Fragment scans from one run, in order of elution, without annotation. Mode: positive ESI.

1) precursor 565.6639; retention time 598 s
mass=265.3218, height=1000; mass=247.3066, height=263; mass=266.3245, height=176; mass=83.1075, height=160; mass=529.6323, height=159; mass=135.1518, height=153; mass=283.3365, height=151; mass=97.1257, height=145;
mass=109.1294, height=95; mass=81.0908, height=85; mass=95.1096, height=79; mass=111.1468, height=77; mass=111.1106, height=77; mass=121.1346, height=75; mass=85.1224, height=74; mass=199.2226, height=70;
mass=139.1476, height=66; mass=157.1613, height=66; mass=213.2378, height=64; mass=547.6541, height=60; mass=107.1150, height=57; mass=171.1824, height=57

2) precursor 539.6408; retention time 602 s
mass=265.3221, height=1000; mass=257.3123, height=562; mass=81.0913, height=325; mass=83.1076, height=295; mass=239.2957, height=282; mass=95.1110, height=268; mass=282.3503, height=191; mass=97.1255, height=179;
mass=135.1530, height=179; mass=111.1466, height=160; mass=123.1494, height=156; mass=109.1286, height=121; mass=266.3264, height=112; mass=247.3047, height=96; mass=150.1739, height=92; mass=93.0944, height=91;
mass=537.6844, height=89; mass=503.6123, height=86; mass=143.1155, height=85; mass=99.1064, height=84; mass=283.3369, height=82; mass=521.6192, height=79

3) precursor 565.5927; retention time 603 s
mass=265.2866, height=1000; mass=247.2739, height=254; mass=283.3003, height=244; mass=266.2914, height=172; mass=529.5649, height=142; mass=95.0986, height=92; mass=97.1143, height=90; mass=121.1180, height=88;
mass=135.1341, height=79; mass=83.0975, height=74; mass=109.1166, height=70; mass=81.0813, height=66; mass=149.1521, height=64; mass=213.2125, height=60; mass=153.1479, height=57; mass=85.1128, height=57;
mass=167.1649, height=57; mass=139.1300, height=55; mass=199.1943, height=55; mass=129.1080, height=52; mass=547.5797, height=49; mass=181.1820, height=47

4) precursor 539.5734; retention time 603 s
mass=265.2863, height=1000; mass=257.2804, height=477; mass=247.2757, height=354; mass=239.2684, height=282; mass=83.0972, height=250; mass=282.3159, height=232; mass=283.3027, height=220; mass=95.0978, height=207;
mass=135.1350, height=186; mass=266.2903, height=167; mass=503.5438, height=162; mass=275.2963, height=156; mass=81.0826, height=143; mass=139.1298, height=138; mass=85.1121, height=129; mass=137.1519, height=125;
mass=109.1145, height=119; mass=240.2700, height=119; mass=213.2126, height=115; mass=153.1446, height=98; mass=258.2842, height=95; mass=149.1487, height=85

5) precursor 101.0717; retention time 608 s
mass=101.0705, height=1000; mass=100.1158, height=524

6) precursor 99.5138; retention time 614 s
mass=97.0107, height=1000; mass=88.0044, height=192; mass=96.9741, height=150; mass=87.0061, height=94

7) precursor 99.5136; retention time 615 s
mass=97.0102, height=1000; mass=87.0071, height=197; mass=98.0098, height=163; mass=92.9130, height=131; mass=88.0072, height=70; mass=92.9465, height=59; mass=89.9524, height=38

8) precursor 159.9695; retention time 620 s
mass=113.9668, height=1000; mass=159.9688, height=878; mass=117.9593, height=847; mass=131.9726, height=775; mass=97.9695, height=583; mass=135.9722, height=527; mass=141.9580, height=331; mass=117.9813, height=323;
mass=118.9660, height=299; mass=94.9458, height=205; mass=148.0236, height=205; mass=137.9743, height=169; mass=147.9607, height=150; mass=146.9609, height=146; mass=114.9717, height=142; mass=143.9955, height=142;
mass=148.9600, height=142; mass=134.9857, height=138; mass=150.9820, height=118; mass=153.9769, height=118; mass=102.9554, height=114; mass=89.9412, height=110

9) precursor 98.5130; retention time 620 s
mass=96.0105, height=1000; mass=87.0056, height=767; mass=97.0117, height=298; mass=95.0112, height=112; mass=86.0068, height=107; mass=74.9543, height=84; mass=88.0044, height=81; mass=79.0024, height=59;
mass=88.1148, height=57; mass=74.9308, height=44; mass=90.0036, height=43; mass=86.0276, height=41

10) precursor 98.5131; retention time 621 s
mass=96.0103, height=1000; mass=87.0063, height=542; mass=88.0209, height=205; mass=84.0034, height=159; mass=86.0069, height=121; mass=97.0124, height=70; mass=95.0334, height=68; mass=88.9551, height=62;
mass=95.0140, height=62; mass=88.0659, height=40

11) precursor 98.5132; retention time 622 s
mass=96.0107, height=1000; mass=87.0050, height=851; mass=95.0127, height=340; mass=78.0025, height=137; mass=86.0061, height=116; mass=95.0324, height=113; mass=88.0065, height=93; mass=88.9516, height=72

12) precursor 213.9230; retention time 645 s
mass=84.9610, height=1000; mass=213.9259, height=741; mass=143.9986, height=608; mass=162.0072, height=543; mass=183.9113, height=440; mass=203.9378, height=366; mass=141.0066, height=293; mass=127.9835, height=194;
mass=204.9438, height=172; mass=102.9715, height=168; mass=131.9328, height=164; mass=167.9448, height=159; mass=160.9096, height=151; mass=178.9181, height=151; mass=169.9278, height=147; mass=187.9146, height=147;
mass=123.0803, height=129; mass=90.9030, height=116; mass=132.9814, height=108; mass=155.9736, height=108; mass=185.9316, height=95; mass=195.9097, height=52

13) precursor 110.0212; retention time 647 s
mass=87.0057, height=1000; mass=96.0094, height=518; mass=98.0166, height=188; mass=105.0154, height=165; mass=95.0155, height=94; mass=99.0139, height=86

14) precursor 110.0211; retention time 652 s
mass=96.0103, height=1000; mass=87.0049, height=671; mass=95.0114, height=222; mass=86.0073, height=135; mass=105.0161, height=132; mass=104.0391, height=123; mass=99.0140, height=120; mass=77.9947, height=99;
mass=85.9954, height=99; mass=100.1264, height=39

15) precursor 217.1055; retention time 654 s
mass=217.1071, height=1000; mass=120.0307, height=168; mass=145.9429, height=164; mass=201.1396, height=149; mass=211.2162, height=149; mass=87.0491, height=142; mass=83.0839, height=127; mass=200.9303, height=108;
mass=133.9262, height=101; mass=134.9735, height=101; mass=188.9245, height=101; mass=130.9985, height=97; mass=169.9789, height=93; mass=192.8915, height=93; mass=194.9999, height=63; mass=207.9670, height=63;
mass=144.9919, height=60; mass=118.9656, height=41

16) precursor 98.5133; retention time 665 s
mass=87.0050, height=1000; mass=96.0112, height=811; mass=86.0075, height=224

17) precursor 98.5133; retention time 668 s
mass=87.0052, height=1000; mass=96.0098, height=948; mass=95.0148, height=104; mass=91.9475, height=44

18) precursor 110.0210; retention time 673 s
mass=96.0107, height=1000; mass=87.0043, height=652; mass=95.0120, height=108; mass=99.9468, height=96; mass=110.0186, height=54

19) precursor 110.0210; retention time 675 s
mass=96.0107, height=1000; mass=87.0055, height=690; mass=86.0087, height=202; mass=97.0120, height=179; mass=95.0126, height=167; mass=86.0544, height=102; mass=78.0010, height=79; mass=108.0164, height=65;
mass=90.9042, height=57; mass=99.9489, height=53

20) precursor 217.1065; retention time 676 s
mass=217.1040, height=1000; mass=133.9293, height=171; mass=192.9669, height=150; mass=126.9762, height=142; mass=198.9967, height=113; mass=176.9478, height=100; mass=169.9418, height=97; mass=188.9104, height=95;
mass=129.9603, height=89; mass=146.9613, height=89; mass=109.1055, height=87; mass=195.9588, height=84; mass=195.9778, height=84; mass=157.9907, height=74; mass=155.9943, height=68; mass=142.0272, height=61;
mass=128.9438, height=58; mass=151.9255, height=58; mass=202.1337, height=55; mass=184.9435, height=47; mass=154.0373, height=39; mass=141.0879, height=37

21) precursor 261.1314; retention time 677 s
mass=261.1315, height=1000; mass=186.9408, height=138; mass=173.9710, height=126; mass=153.9319, height=111; mass=192.8857, height=87; mass=236.9474, height=84; mass=226.8899, height=81; mass=195.9674, height=78;
mass=237.9543, height=75; mass=259.1186, height=48; mass=130.9790, height=33

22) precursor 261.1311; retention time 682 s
mass=261.1312, height=1000; mass=243.0959, height=106; mass=259.1168, height=103; mass=249.9207, height=92; mass=169.9899, height=83; mass=123.0895, height=76; mass=168.9753, height=76; mass=162.0803, height=67;
mass=182.9863, height=61; mass=219.0989, height=58; mass=119.9085, height=54; mass=226.9001, height=47; mass=182.9213, height=43

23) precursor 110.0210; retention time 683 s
mass=87.0071, height=1000; mass=96.0121, height=926; mass=86.0080, height=361; mass=87.0501, height=343; mass=99.0149, height=333; mass=91.9055, height=315; mass=90.9013, height=213; mass=98.0188, height=167

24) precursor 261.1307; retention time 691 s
mass=261.1275, height=1000; mass=117.0681, height=154; mass=229.1414, height=73; mass=175.0061, height=58

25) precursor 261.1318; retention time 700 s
mass=261.1295, height=1000; mass=105.1145, height=138; mass=254.9613, height=135; mass=148.0385, height=108; mass=259.1693, height=90; mass=231.2504, height=87; mass=190.8704, height=79; mass=203.8831, height=63;
mass=144.1364, height=61

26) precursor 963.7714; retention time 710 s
mass=283.2635, height=1000; mass=311.2958, height=929; mass=312.2986, height=207; mass=284.2660, height=163; mass=313.3036, height=40; mass=285.2713, height=32

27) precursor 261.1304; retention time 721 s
mass=261.1306, height=1000; mass=241.2639, height=138; mass=191.1123, height=135; mass=95.0866, height=81; mass=117.0663, height=81; mass=241.2376, height=72; mass=128.0649, height=47

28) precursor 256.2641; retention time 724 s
mass=256.2623, height=1000; mass=195.1378, height=89; mass=197.1059, height=64; mass=109.1011, height=57; mass=214.2310, height=49; mass=95.0854, height=47; mass=211.1400, height=47; mass=221.1470, height=47;
mass=209.1096, height=40; mass=249.9023, height=37; mass=154.1250, height=35

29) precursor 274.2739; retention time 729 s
mass=274.2724, height=1000; mass=106.0858, height=216; mass=88.0765, height=149; mass=100.0745, height=136; mass=93.0704, height=105

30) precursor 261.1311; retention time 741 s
mass=261.1341, height=1000; mass=187.1553, height=111; mass=231.8992, height=92; mass=214.9320, height=83; mass=258.8240, height=48

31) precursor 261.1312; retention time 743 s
mass=125.0332, height=1000; mass=190.8701, height=688; mass=142.0665, height=583

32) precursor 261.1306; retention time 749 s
mass=261.1327, height=1000; mass=214.1302, height=118; mass=208.8905, height=109; mass=192.9085, height=94; mass=226.8869, height=91; mass=254.8947, height=85; mass=186.9399, height=82; mass=97.0971, height=74;
mass=237.9349, height=68; mass=210.9012, height=59; mass=244.1624, height=53; mass=216.8685, height=50

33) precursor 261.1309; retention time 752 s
mass=261.1315, height=1000; mass=158.9109, height=179; mass=208.8858, height=160; mass=243.1830, height=156; mass=250.9096, height=128; mass=249.9088, height=117; mass=133.0572, height=51

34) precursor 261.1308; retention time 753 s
mass=261.1298, height=1000; mass=256.0164, height=109; mass=249.8853, height=103; mass=259.1118, height=88; mass=192.9135, height=72; mass=255.0874, height=50

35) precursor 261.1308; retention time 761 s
mass=208.8843, height=1000; mass=103.0567, height=811; mass=245.1394, height=792; mass=225.8855, height=641; mass=229.9281, height=528; mass=225.0962, height=396; mass=103.1056, height=302

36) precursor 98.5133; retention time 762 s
mass=87.0051, height=1000; mass=86.0064, height=330; mass=96.0155, height=239; mass=77.0007, height=183

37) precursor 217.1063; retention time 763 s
mass=217.1053, height=1000; mass=215.0899, height=151; mass=135.9105, height=98; mass=175.9781, height=98; mass=151.9349, height=92; mass=194.9362, height=40

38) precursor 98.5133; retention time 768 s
mass=87.0047, height=1000; mass=96.0100, height=443; mass=88.9798, height=202; mass=80.9418, height=117; mass=96.1206, height=78; mass=96.0958, height=50

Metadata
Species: Homo sapiens
MS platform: maXis
Preparation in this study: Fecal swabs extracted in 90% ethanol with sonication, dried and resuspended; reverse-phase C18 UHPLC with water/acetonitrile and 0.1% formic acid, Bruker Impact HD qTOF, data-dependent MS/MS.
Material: feces (swab extract)
Extract: 90% ethanol
Data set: AMG 500 09202016
